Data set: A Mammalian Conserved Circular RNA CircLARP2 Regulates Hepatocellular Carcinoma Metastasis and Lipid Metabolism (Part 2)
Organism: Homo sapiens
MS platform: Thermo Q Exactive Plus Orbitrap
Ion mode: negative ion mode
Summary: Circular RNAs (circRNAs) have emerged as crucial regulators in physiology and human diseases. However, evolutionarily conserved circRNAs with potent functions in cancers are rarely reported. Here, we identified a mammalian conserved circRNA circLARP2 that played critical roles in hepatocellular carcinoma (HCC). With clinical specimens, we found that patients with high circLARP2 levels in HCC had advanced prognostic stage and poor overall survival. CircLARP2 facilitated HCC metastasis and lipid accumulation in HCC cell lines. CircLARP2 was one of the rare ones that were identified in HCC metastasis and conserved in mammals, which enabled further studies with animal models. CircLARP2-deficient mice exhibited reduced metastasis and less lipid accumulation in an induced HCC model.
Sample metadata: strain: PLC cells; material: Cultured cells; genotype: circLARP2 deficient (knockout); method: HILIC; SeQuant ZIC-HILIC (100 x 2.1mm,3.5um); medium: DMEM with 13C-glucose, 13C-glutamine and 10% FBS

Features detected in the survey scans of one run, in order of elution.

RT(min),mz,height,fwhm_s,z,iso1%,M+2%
4.59,330.899,7.4e5,115,-,-,-
4.59,102.957,5.8e5,92,-,-,-
4.59,532.866,5.7e5,76,1,12,39
4.59,318.875,4.0e5,116,-,-,-
4.59,388.858,3.4e5,83,-,-,-
4.59,310.931,3.4e5,66,-,-,-
4.59,378.918,3.4e5,59,-,-,-
4.59,466.873,3.3e5,69,-,-,-
4.59,129.976,2.7e5,44,-,-,-
4.59,454.850,2.1e5,66,-,-,-
4.59,602.849,1.9e5,9,-,-,-
4.59,400.884,1.4e5,4,-,-,-
4.59,405.261,1.4e5,2,-,-,-
4.59,670.837,1.3e5,11,-,-,-
4.59,160.935,7.6e5,86,-,-,-
4.59,126.930,1.7e5,38,-,-,-
4.60,242.943,5.5e5,118,-,-,-
4.60,118.927,4.5e5,2,-,-,-
4.60,296.890,1.7e5,57,-,-,-
4.60,160.974,1.7e5,104,-,-,-
4.61,117.919,3.6e5,76,-,-,-
4.61,411.254,1.6e5,2,-,-,-
4.61,267.273,5.6e5,2,1,14,-
4.61,144.103,3.8e5,2,-,-,-
4.61,444.333,3.0e5,2,1,25,-
4.61,454.367,2.1e5,3,-,-,-
4.61,188.093,1.9e5,2,-,-,-
4.61,452.360,1.5e5,2,-,-,-
4.62,265.266,6.7e5,2,1,17,-
4.62,512.321,3.3e5,2,1,25,-
4.62,261.253,2.8e5,2,1,29,-
4.62,269.280,2.8e5,2,-,-,-
4.62,522.354,2.1e5,2,1,28,-
4.62,456.373,1.8e5,2,-,-,-
4.62,524.361,1.7e5,2,-,-,-
4.62,580.308,1.4e5,2,-,-,-
4.62,263.260,5.4e5,2,1,20,-
4.62,520.347,2.0e5,2,1,29,-
4.62,648.296,1.6e5,2,-,-,-
4.63,365.231,4.5e5,2,1,25,-
4.64,433.218,2.0e5,2,-,-,-
4.64,416.338,1.4e5,2,-,-,-
4.65,269.212,1.9e5,3,-,-,-
4.65,321.243,1.7e5,4,-,-,-
4.67,421.260,1.4e5,2,-,-,-
4.67,531.297,1.4e5,2,-,-,-
4.68,549.352,6.1e5,2,-,-,-
4.68,546.342,3.2e5,2,-,-,-
4.68,555.372,2.3e5,2,-,-,-
4.68,677.300,2.1e5,2,1,38,-
4.68,545.339,1.7e5,2,-,-,-
4.68,551.359,6.8e5,2,1,42,-
4.68,553.366,5.5e5,2,1,29,-
4.68,609.313,4.7e5,2,1,27,-
4.68,548.349,4.5e5,2,-,-,-
4.68,547.346,3.9e5,2,-,-,-
4.68,606.303,3.5e5,2,1,30,16
4.68,519.323,2.2e5,2,-,-,-
4.68,674.290,2.0e5,2,-,-,-
4.68,481.304,1.9e5,3,-,-,-
4.68,478.294,1.5e5,3,-,-,-
4.68,523.336,7.7e5,2,1,40,-
4.68,525.343,7.7e5,2,1,23,-
4.68,521.330,6.4e5,2,-,-,-
4.68,527.350,5.0e5,2,1,12,27
4.68,522.333,4.8e5,2,-,-,-
4.68,550.356,4.6e5,2,-,-,-
4.68,512.299,4.4e5,2,1,27,20
4.68,520.326,3.2e5,2,-,-,-
4.68,544.335,2.3e5,2,-,-,-
4.68,518.319,1.7e5,2,-,-,-
4.68,365.073,1.5e5,8,-,-,-
4.68,583.297,1.4e5,2,-,-,-
4.69,283.256,1.3e5,2,-,-,-
4.69,271.228,1.4e5,3,-,-,-
4.70,345.132,1.9e5,2,-,-,-
4.70,401.123,1.8e5,8,-,-,-
4.70,281.249,6.4e5,3,1,22,-
4.71,470.349,1.8e5,3,-,-,-
4.72,333.135,7.1e5,9,-,-,-
4.72,469.110,1.3e5,9,-,-,-
4.73,260.902,1.6e5,97,-,-,-
4.74,387.156,7.5e5,3,1,23,-
4.74,461.300,1.9e5,2,-,-,-
4.74,462.303,1.9e5,2,-,-,-
4.74,586.238,1.5e5,2,-,-,-
4.75,521.260,1.6e5,2,-,-,-
4.75,465.313,1.6e5,2,-,-,-
4.75,518.250,3.4e5,2,1,34,-
4.75,460.296,2.4e5,2,-,-,-
4.75,463.307,2.2e5,2,-,-,-
4.75,458.290,1.5e5,2,-,-,-
4.75,442.881,1.5e5,5,-,-,-
4.75,550.188,1.4e5,2,-,-,-
4.75,612.331,3.8e5,2,1,27,-
4.75,615.341,2.7e5,2,1,23,-
4.76,411.127,3.4e5,2,1,23,-
4.76,243.196,2.7e5,2,-,-,-
4.76,321.243,1.7e5,4,-,-,-
4.76,379.189,1.4e5,2,-,-,-
4.77,297.153,7.7e5,15,1,23,-
4.77,312.161,2.5e5,2,1,18,-
4.79,158.892,2.4e5,132,-,-,-
4.79,320.871,2.4e5,132,-,-,-
4.79,216.934,2.1e5,102,-,-,-
4.79,286.875,1.4e5,37,-,-,-
4.80,269.212,1.4e5,3,-,-,-
4.81,433.218,2.8e5,3,1,28,-
4.82,365.231,5.6e5,3,1,23,-
4.82,592.266,2.8e5,2,1,45,-
4.82,595.276,2.0e5,2,1,37,-
4.82,363.216,1.9e5,4,-,-,-
4.82,551.359,5.9e5,2,1,40,-
4.82,553.366,5.0e5,2,1,24,-
4.82,549.352,4.8e5,2,-,-,-
4.82,547.346,3.9e5,2,-,-,-
4.82,550.356,3.5e5,2,-,-,-
4.82,416.338,2.0e5,2,1,27,-
4.82,606.303,2.0e5,3,1,47,-
4.82,677.303,1.7e5,2,1,34,-
4.82,271.228,1.7e5,2,-,-,-
4.82,478.294,1.4e5,2,-,-,-
4.83,609.313,3.7e5,2,1,36,-
4.83,548.349,3.4e5,2,-,-,-
4.83,555.372,2.6e5,2,-,-,-
4.83,546.342,2.4e5,2,-,-,-
4.83,481.304,1.9e5,2,-,-,-
4.83,544.335,1.4e5,2,-,-,-
4.83,724.307,1.5e5,2,1,35,-
4.84,337.143,3.7e5,2,1,17,43
4.84,656.319,2.7e5,2,1,31,-
4.84,659.329,2.3e5,2,1,32,-
4.84,656.252,1.4e5,2,-,-,-
4.84,401.091,1.4e5,2,-,-,-
4.85,384.089,1.5e5,2,-,-,-
4.85,522.838,1.5e5,28,-,-,-
4.86,615.341,1.4e5,2,-,-,-
4.87,118.927,3.8e5,9,-,-,-
4.87,612.331,1.4e5,2,-,-,-
4.88,321.243,1.4e5,4,-,-,-
4.89,632.318,1.9e5,3,1,30,-
4.89,635.328,2.3e5,2,-,-,-
4.89,461.300,1.9e5,2,-,-,-
4.89,459.293,1.6e5,2,-,-,-
4.89,521.260,2.0e5,2,-,-,-
4.90,518.250,3.1e5,2,-,-,-
4.90,460.296,2.0e5,3,-,-,-
4.90,463.306,2.0e5,2,-,-,-
4.90,462.303,1.9e5,2,-,-,-
4.90,458.289,1.8e5,2,-,-,-
4.90,465.313,1.4e5,3,1,42,-
4.90,571.276,7.8e5,2,1,40,14
4.90,636.253,6.2e5,2,1,41,16
4.90,600.204,5.0e5,3,1,46,18
4.90,704.241,3.6e5,2,1,31,-
4.90,303.233,3.5e5,2,-,-,-
4.90,639.264,3.2e5,2,1,23,-
4.90,603.214,2.4e5,2,1,38,-
4.90,772.229,2.0e5,2,1,44,-
4.90,654.211,1.7e5,2,-,-,-
4.91,297.243,7.7e5,2,-,-,-
4.91,558.237,1.5e5,3,1,31,37
4.91,707.251,1.4e5,2,-,-,-
4.91,282.898,1.4e5,42,-,-,-
4.92,298.247,1.6e5,3,-,-,-
4.93,527.288,8.3e5,2,1,41,22
4.93,592.266,2.4e5,2,1,41,-
4.94,467.316,3.6e5,2,1,39,-
4.95,285.878,5.4e5,90,-,-,-
4.95,498.913,2.0e5,53,-,-,-
4.95,460.853,1.7e5,79,-,-,-
4.96,190.900,1.7e5,97,-,-,-
4.96,224.839,1.5e5,29,-,-,-
4.96,591.341,5.1e5,2,1,37,-
4.96,588.331,5.1e5,2,1,29,10
4.96,446.906,1.9e5,22,-,-,-
4.96,618.812,1.6e5,30,-,-,-
4.96,479.288,7.7e5,2,1,27,9
4.96,544.266,2.4e5,3,1,28,-
4.97,614.346,1.4e5,3,-,-,-
4.99,402.359,2.5e5,2,1,21,-
4.99,367.246,1.6e5,2,-,-,-
5.00,292.250,1.6e5,2,-,-,-
5.00,290.243,1.3e5,2,-,-,-
5.00,271.228,2.6e5,2,-,-,-
5.00,294.256,1.6e5,2,-,-,-
5.01,284.223,6.5e5,2,1,23,-
5.01,269.212,1.7e5,3,-,-,-
5.02,639.263,1.9e5,3,1,47,-
5.02,558.237,1.5e5,2,-,-,-
5.02,654.212,1.4e5,2,-,-,-
5.03,571.276,4.9e5,2,1,42,25
5.03,526.294,4.7e5,2,-,-,-
5.03,704.241,2.1e5,2,1,44,-
5.03,603.213,1.8e5,2,1,43,-
5.03,636.253,4.7e5,3,1,31,17
5.03,529.304,3.1e5,2,-,-,-
5.03,552.331,5.4e5,2,1,29,-
5.03,600.204,4.2e5,2,1,42,23
5.03,408.252,2.2e5,3,-,-,-
